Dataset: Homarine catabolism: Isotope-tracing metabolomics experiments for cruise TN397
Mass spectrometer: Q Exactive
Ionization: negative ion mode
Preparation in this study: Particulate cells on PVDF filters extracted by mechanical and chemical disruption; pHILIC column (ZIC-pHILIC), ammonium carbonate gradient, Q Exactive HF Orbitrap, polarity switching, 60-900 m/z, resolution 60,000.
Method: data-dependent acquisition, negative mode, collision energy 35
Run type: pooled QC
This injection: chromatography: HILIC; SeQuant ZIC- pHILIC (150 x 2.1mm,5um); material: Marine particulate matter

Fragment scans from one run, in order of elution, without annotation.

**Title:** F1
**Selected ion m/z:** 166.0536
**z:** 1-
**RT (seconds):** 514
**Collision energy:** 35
mass & Relative (%) \\
79.9562 & 49 \\
80.9640 & 4 \\
166.0536 & 100 \\

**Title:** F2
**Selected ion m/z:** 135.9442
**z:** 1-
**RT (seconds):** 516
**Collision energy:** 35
mass & Relative (%) \\
109.9410 & 100 \\
135.9442 & 39 \\

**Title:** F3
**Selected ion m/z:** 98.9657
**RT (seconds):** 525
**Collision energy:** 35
mass & Relative (%) \\
93.9118 & 64 \\
98.9632 & 100 \\

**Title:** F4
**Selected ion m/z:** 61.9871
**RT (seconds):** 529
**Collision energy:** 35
mass & Relative (%) \\
61.9872 & 100 \\
61.9952 & 20 \\

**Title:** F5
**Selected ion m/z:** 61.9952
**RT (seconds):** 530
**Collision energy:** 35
mass & Relative (%) \\
61.9872 & 100 \\
61.9952 & 23 \\

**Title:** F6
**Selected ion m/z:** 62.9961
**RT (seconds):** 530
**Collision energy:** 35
mass & Relative (%) \\
54.9996 & 1 \\
62.9961 & 100 \\

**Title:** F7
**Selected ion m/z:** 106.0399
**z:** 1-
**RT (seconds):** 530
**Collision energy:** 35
mass & Relative (%) \\
64.0181 & 15 \\
65.0133 & 21 \\
79.0289 & 1 \\
99.9218 & 1 \\
106.0399 & 100 \\

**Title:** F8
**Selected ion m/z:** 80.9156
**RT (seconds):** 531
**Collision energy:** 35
mass & Relative (%) \\
80.9157 & 100 \\
80.9640 & 5 \\
81.0447 & 1 \\

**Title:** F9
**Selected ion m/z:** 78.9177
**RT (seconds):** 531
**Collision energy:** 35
mass & Relative (%) \\
78.9177 & 100 \\
78.9657 & 2 \\

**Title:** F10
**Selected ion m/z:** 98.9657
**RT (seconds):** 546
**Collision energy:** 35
mass & Relative (%) \\
50.4686 & 80 \\
50.6593 & 78 \\
51.8637 & 74 \\
60.8799 & 77 \\
61.4667 & 75 \\
61.4918 & 81 \\
70.5921 & 88 \\
74.3247 & 100 \\
77.8538 & 80 \\
77.8675 & 85 \\
78.0804 & 90 \\
91.8517 & 96 \\

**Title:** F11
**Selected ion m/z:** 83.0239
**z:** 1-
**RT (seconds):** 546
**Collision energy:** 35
mass & Relative (%) \\
68.0005 & 3 \\
71.9664 & 1 \\
74.9942 & 2 \\
76.8833 & 2 \\
83.0239 & 100 \\

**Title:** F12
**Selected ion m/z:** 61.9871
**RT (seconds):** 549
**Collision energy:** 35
mass & Relative (%) \\
61.9619 & 1 \\
61.9872 & 100 \\
61.9952 & 15 \\

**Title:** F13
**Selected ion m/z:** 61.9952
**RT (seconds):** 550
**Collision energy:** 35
mass & Relative (%) \\
61.9872 & 100 \\
61.9952 & 15 \\

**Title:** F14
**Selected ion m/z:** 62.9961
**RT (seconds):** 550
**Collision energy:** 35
mass & Relative (%) \\
51.9312 & 1 \\
52.5610 & 1 \\
53.6231 & 1 \\
62.9961 & 100 \\

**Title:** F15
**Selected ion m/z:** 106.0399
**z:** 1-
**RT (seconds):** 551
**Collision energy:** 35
mass & Relative (%) \\
64.0181 & 16 \\
65.0133 & 19 \\
66.0793 & 1 \\
106.0400 & 100 \\

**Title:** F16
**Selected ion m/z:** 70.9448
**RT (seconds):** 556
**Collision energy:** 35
mass & Relative (%) \\
51.2365 & 56 \\
51.4540 & 57 \\
53.4281 & 52 \\
53.6477 & 51 \\
55.1446 & 62 \\
56.3033 & 52 \\
61.0970 & 61 \\
61.4189 & 53 \\
64.3325 & 55 \\
68.5049 & 54 \\
70.9448 & 100 \\

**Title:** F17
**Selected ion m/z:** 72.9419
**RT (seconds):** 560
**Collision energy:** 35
mass & Relative (%) \\
52.8262 & 49 \\
55.6465 & 55 \\
55.8650 & 46 \\
60.2969 & 48 \\
62.2672 & 49 \\
65.7390 & 57 \\
65.7446 & 63 \\
72.9420 & 100 \\

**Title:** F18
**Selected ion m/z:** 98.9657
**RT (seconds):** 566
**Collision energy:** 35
mass & Relative (%) \\
50.3824 & 86 \\
51.2381 & 80 \\
53.7577 & 94 \\
55.6790 & 89 \\
56.6812 & 90 \\
57.3973 & 78 \\
59.2318 & 79 \\
64.1530 & 99 \\
70.2906 & 100 \\
89.5892 & 89 \\
98.9633 & 89 \\

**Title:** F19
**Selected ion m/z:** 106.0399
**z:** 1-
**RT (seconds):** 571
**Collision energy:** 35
mass & Relative (%) \\
64.0181 & 12 \\
65.0133 & 23 \\
65.0655 & 1 \\
79.0288 & 2 \\
103.0026 & 1 \\
106.0399 & 100 \\

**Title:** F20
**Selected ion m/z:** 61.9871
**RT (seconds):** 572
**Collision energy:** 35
mass & Relative (%) \\
61.9872 & 100 \\
62.0126 & 1 \\

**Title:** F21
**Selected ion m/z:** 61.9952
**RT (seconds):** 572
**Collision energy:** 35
mass & Relative (%) \\
61.9872 & 100 \\
62.0125 & 1 \\

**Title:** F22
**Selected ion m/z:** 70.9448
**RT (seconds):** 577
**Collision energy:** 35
mass & Relative (%) \\
53.0983 & 30 \\
70.9448 & 100 \\

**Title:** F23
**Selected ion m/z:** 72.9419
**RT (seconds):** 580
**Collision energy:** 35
mass & Relative (%) \\
54.9656 & 32 \\
56.4688 & 30 \\
72.9418 & 100 \\

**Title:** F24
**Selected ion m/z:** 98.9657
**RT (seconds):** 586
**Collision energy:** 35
mass & Relative (%) \\
68.4991 & 98 \\
78.8570 & 91 \\
94.9574 & 100 \\

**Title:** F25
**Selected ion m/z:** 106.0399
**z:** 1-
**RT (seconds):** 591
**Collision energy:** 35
mass & Relative (%) \\
64.0181 & 14 \\
65.0133 & 23 \\
97.9107 & 2 \\
106.0399 & 100 \\

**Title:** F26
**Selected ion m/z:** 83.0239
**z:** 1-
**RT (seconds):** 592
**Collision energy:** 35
mass & Relative (%) \\
53.9938 & 1 \\
68.0004 & 2 \\
75.8815 & 2 \\
83.0239 & 100 \\

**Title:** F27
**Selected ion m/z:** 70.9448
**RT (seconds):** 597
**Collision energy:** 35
mass & Relative (%) \\
53.3732 & 18 \\
54.1570 & 19 \\
57.0100 & 17 \\
60.8891 & 23 \\
70.9449 & 100 \\

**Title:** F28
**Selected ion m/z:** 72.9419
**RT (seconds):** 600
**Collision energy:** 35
mass & Relative (%) \\
51.3528 & 23 \\
52.7182 & 18 \\
55.1229 & 21 \\
59.0738 & 19 \\
63.3710 & 21 \\
65.4325 & 19 \\
65.4385 & 22 \\
72.9420 & 100 \\

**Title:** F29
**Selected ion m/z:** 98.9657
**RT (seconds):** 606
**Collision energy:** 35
mass & Relative (%) \\
50.9211 & 100 \\
94.0361 & 92 \\

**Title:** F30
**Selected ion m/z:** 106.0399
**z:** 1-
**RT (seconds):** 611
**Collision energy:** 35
mass & Relative (%) \\
64.0180 & 14 \\
65.0133 & 23 \\
70.1691 & 1 \\
71.1854 & 1 \\
74.2881 & 1 \\
80.4439 & 1 \\
106.0399 & 100 \\

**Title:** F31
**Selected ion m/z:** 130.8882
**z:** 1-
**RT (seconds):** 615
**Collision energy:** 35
mass & Relative (%) \\
60.9272 & 2 \\
66.0170 & 1 \\
67.9231 & 1 \\
89.0134 & 3 \\
130.8882 & 100 \\

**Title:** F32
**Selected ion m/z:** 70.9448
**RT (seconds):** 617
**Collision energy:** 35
mass & Relative (%) \\
54.5520 & 21 \\
60.8903 & 22 \\
63.1320 & 24 \\
66.5031 & 22 \\
68.4165 & 22 \\
70.9449 & 100 \\

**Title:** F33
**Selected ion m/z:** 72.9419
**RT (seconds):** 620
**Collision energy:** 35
mass & Relative (%) \\
53.8182 & 21 \\
55.0987 & 18 \\
58.4399 & 19 \\
60.8812 & 20 \\
70.7680 & 19 \\
72.9419 & 100 \\

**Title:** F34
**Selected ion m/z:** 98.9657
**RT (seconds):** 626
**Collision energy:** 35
mass & Relative (%) \\
53.7163 & 96 \\
55.0085 & 100 \\
58.6188 & 95 \\
74.1866 & 92 \\
75.6357 & 84 \\
77.3699 & 84 \\
93.8357 & 96 \\

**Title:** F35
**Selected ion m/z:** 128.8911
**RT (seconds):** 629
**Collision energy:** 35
mass & Relative (%) \\
55.0848 & 2 \\
56.4284 & 2 \\
61.2210 & 1 \\
62.5061 & 1 \\
67.6564 & 1 \\
97.7323 & 1 \\
100.3317 & 2 \\
100.5099 & 2 \\
110.5661 & 2 \\
117.0036 & 2 \\
124.5235 & 2 \\
128.8911 & 100 \\

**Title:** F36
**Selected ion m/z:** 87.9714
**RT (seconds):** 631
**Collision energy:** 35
mass & Relative (%) \\
53.3298 & 92 \\
58.1144 & 96 \\
64.1769 & 82 \\
69.0675 & 82 \\
70.9448 & 100 \\
71.7143 & 96 \\
73.3968 & 92 \\
80.5349 & 80 \\
84.3067 & 84 \\

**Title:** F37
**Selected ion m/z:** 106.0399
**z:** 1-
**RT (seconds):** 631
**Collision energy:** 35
mass & Relative (%) \\
59.9054 & 1 \\
64.0181 & 14 \\
65.0133 & 24 \\
79.0291 & 1 \\
106.0400 & 100 \\

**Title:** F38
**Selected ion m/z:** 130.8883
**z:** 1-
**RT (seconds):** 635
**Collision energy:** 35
mass & Relative (%) \\
65.0132 & 2 \\
75.0603 & 1 \\
95.9953 & 1 \\
126.1212 & 1 \\
130.8883 & 100 \\

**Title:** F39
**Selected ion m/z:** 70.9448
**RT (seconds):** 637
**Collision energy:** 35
mass & Relative (%) \\
54.5615 & 15 \\
58.6936 & 18 \\
60.2183 & 17 \\
70.9449 & 100 \\

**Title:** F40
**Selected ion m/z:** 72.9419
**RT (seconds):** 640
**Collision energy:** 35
mass & Relative (%) \\
52.0979 & 20 \\
53.0346 & 18 \\
65.7107 & 17 \\
72.9419 & 100 \\

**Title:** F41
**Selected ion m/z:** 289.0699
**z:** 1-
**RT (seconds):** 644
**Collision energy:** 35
mass & Relative (%) \\
55.7335 & 82 \\
57.0452 & 87 \\
65.5044 & 79 \\
106.2276 & 95 \\
108.1693 & 90 \\
110.7346 & 85 \\
130.8997 & 86 \\
139.8133 & 98 \\
160.0189 & 89 \\
245.3784 & 93 \\
247.6611 & 89 \\
248.4879 & 100 \\

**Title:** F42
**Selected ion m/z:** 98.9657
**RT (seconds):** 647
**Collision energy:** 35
mass & Relative (%) \\
63.8885 & 100 \\
87.1183 & 94 \\

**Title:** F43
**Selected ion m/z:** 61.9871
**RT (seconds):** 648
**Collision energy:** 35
mass & Relative (%) \\
61.9608 & 1 \\
61.9871 & 100 \\
62.0124 & 1 \\

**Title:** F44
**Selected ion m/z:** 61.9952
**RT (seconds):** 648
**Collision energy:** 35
mass & Relative (%) \\
61.9609 & 1 \\
61.9871 & 100 \\
61.9952 & 13 \\

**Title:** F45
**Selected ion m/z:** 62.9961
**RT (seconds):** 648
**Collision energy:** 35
mass & Relative (%) \\
62.9961 & 100 \\

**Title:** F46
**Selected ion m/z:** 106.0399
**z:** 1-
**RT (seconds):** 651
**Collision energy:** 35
mass & Relative (%) \\
64.0181 & 12 \\
65.0133 & 20 \\
77.9885 & 2 \\
106.0400 & 100 \\

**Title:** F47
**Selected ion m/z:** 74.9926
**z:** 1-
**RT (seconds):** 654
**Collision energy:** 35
mass & Relative (%) \\
56.6016 & 1 \\
59.9660 & 1 \\
61.0467 & 1 \\
62.3873 & 1 \\
74.9926 & 100 \\

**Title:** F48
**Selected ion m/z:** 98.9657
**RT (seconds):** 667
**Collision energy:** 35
mass & Relative (%) \\
52.9629 & 100 \\
83.9486 & 98 \\

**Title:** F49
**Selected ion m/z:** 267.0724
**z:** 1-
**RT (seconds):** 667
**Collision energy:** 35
mass & Relative (%) \\
55.0177 & 4 \\
59.0126 & 64 \\
71.0126 & 52 \\
73.0283 & 13 \\
75.0075 & 20 \\
83.0126 & 11 \\
85.0283 & 19 \\
87.0076 & 100 \\
89.0233 & 37 \\
101.0233 & 64 \\
105.0182 & 17 \\
113.0233 & 14 \\
119.0340 & 15 \\
129.0183 & 7 \\
219.0506 & 8 \\
237.0614 & 32 \\
249.0620 & 4 \\
267.0725 & 65 \\

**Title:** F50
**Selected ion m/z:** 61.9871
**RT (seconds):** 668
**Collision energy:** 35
mass & Relative (%) \\
61.9872 & 100 \\
61.9952 & 23 \\

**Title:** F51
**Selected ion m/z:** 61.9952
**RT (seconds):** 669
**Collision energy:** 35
mass & Relative (%) \\
61.9872 & 100 \\
61.9952 & 23 \\

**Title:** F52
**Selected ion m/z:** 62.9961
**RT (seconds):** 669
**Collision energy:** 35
mass & Relative (%) \\
60.9919 & 1 \\
62.9961 & 100 \\

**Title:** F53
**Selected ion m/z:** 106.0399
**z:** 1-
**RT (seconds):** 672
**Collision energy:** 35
mass & Relative (%) \\
64.0181 & 13 \\
65.0133 & 17 \\
97.8662 & 1 \\
106.0400 & 100 \\

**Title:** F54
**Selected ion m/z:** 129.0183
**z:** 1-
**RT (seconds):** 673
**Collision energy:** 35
mass & Relative (%) \\
57.0124 & 4 \\
85.0283 & 100 \\
129.0182 & 9 \\

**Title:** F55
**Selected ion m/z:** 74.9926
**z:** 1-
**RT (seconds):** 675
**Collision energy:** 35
mass & Relative (%) \\
56.7947 & 1 \\
59.9661 & 1 \\
63.3788 & 1 \\
65.9287 & 1 \\
67.7559 & 1 \\
71.4653 & 1 \\
74.9926 & 100 \\

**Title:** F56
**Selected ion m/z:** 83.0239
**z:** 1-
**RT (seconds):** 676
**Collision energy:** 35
mass & Relative (%) \\
65.0133 & 2 \\
68.0004 & 2 \\
83.0239 & 100 \\

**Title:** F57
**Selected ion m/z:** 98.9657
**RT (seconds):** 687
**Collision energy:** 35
mass & Relative (%) \\
58.0263 & 91 \\
60.9297 & 85 \\
65.9034 & 100 \\
66.0851 & 100 \\

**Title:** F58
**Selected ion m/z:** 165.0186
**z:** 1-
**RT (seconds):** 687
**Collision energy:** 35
mass & Relative (%) \\
121.0285 & 100 \\
165.0186 & 5 \\

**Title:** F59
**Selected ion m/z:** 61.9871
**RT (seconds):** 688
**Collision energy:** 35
mass & Relative (%) \\
61.9872 & 100 \\
61.9952 & 22 \\

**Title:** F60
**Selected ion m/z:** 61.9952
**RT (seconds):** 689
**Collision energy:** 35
mass & Relative (%) \\
61.9872 & 100 \\
61.9952 & 22 \\

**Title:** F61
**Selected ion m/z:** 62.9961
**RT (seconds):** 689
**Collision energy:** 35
mass & Relative (%) \\
59.8889 & 1 \\
60.9920 & 1 \\
62.9961 & 100 \\

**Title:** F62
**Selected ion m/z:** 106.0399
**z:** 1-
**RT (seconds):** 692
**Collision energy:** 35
mass & Relative (%) \\
64.0181 & 13 \\
65.0133 & 18 \\
68.2857 & 1 \\
86.5952 & 1 \\
106.0399 & 100 \\

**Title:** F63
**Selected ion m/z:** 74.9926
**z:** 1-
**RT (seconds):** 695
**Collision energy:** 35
mass & Relative (%) \\
59.9661 & 2 \\
66.8861 & 1 \\
74.9926 & 100 \\

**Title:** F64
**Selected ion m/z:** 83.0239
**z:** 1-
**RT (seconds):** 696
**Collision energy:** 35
mass & Relative (%) \\
50.6772 & 2 \\
52.8695 & 2 \\
65.0134 & 2 \\
65.7385 & 2 \\
80.3561 & 2 \\
83.0239 & 100 \\

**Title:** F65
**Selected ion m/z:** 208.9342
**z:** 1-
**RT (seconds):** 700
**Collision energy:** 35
mass & Relative (%) \\
51.4207 & 35 \\
55.7798 & 37 \\
68.7751 & 43 \\
74.8381 & 38 \\
86.3031 & 42 \\
87.9259 & 43 \\
110.1643 & 41 \\
121.0286 & 85 \\
123.6579 & 43 \\
149.6972 & 42 \\
154.9465 & 100 \\
163.4567 & 41 \\
169.6286 & 48 \\
175.6847 & 45 \\

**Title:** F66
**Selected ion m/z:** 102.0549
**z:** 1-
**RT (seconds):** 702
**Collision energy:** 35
mass & Relative (%) \\
55.6044 & 8 \\
56.4430 & 6 \\
57.1377 & 7 \\
71.5245 & 7 \\
102.0549 & 100 \\

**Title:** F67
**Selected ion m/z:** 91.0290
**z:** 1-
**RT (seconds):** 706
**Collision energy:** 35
mass & Relative (%) \\
50.0024 & 40 \\
59.9661 & 6 \\
64.0180 & 5 \\
74.9896 & 61 \\
91.0290 & 100 \\

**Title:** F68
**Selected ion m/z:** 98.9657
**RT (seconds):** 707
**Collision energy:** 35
mass & Relative (%) \\
66.0047 & 94 \\
96.9241 & 100 \\

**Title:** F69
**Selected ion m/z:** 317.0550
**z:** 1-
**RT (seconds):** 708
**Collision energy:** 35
mass & Relative (%) \\
71.0127 & 3 \\
78.9847 & 3 \\
79.9561 & 2 \\
80.9640 & 38 \\
85.0283 & 2 \\
94.9797 & 11 \\
101.0232 & 4 \\
122.9747 & 2 \\
125.0232 & 6 \\
134.9748 & 4 \\
148.9901 & 7 \\
152.9855 & 10 \\
164.9854 & 15 \\
188.0220 & 2 \\
192.0065 & 2 \\
206.9968 & 4 \\
225.0072 & 38 \\
317.0551 & 100 \\

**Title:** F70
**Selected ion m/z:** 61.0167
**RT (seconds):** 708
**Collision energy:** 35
mass & Relative (%) \\
60.9669 & 1 \\
60.9919 & 100 \\

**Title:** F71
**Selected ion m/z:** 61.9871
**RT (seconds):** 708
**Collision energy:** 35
mass & Relative (%) \\
61.9615 & 1 \\
61.9872 & 100 \\
61.9952 & 22 \\

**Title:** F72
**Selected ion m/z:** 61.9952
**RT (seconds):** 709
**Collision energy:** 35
mass & Relative (%) \\
61.9615 & 1 \\
61.9872 & 100 \\
61.9952 & 23 \\

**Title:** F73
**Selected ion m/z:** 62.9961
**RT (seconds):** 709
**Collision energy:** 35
mass & Relative (%) \\
62.9702 & 1 \\
62.9962 & 100 \\
63.0229 & 1 \\

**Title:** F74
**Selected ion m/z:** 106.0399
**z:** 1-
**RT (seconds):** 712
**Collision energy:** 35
mass & Relative (%) \\
51.9242 & 1 \\
62.9106 & 1 \\
64.0181 & 16 \\
65.0133 & 19 \\
79.0290 & 1 \\
96.8939 & 1 \\
106.0400 & 100 \\
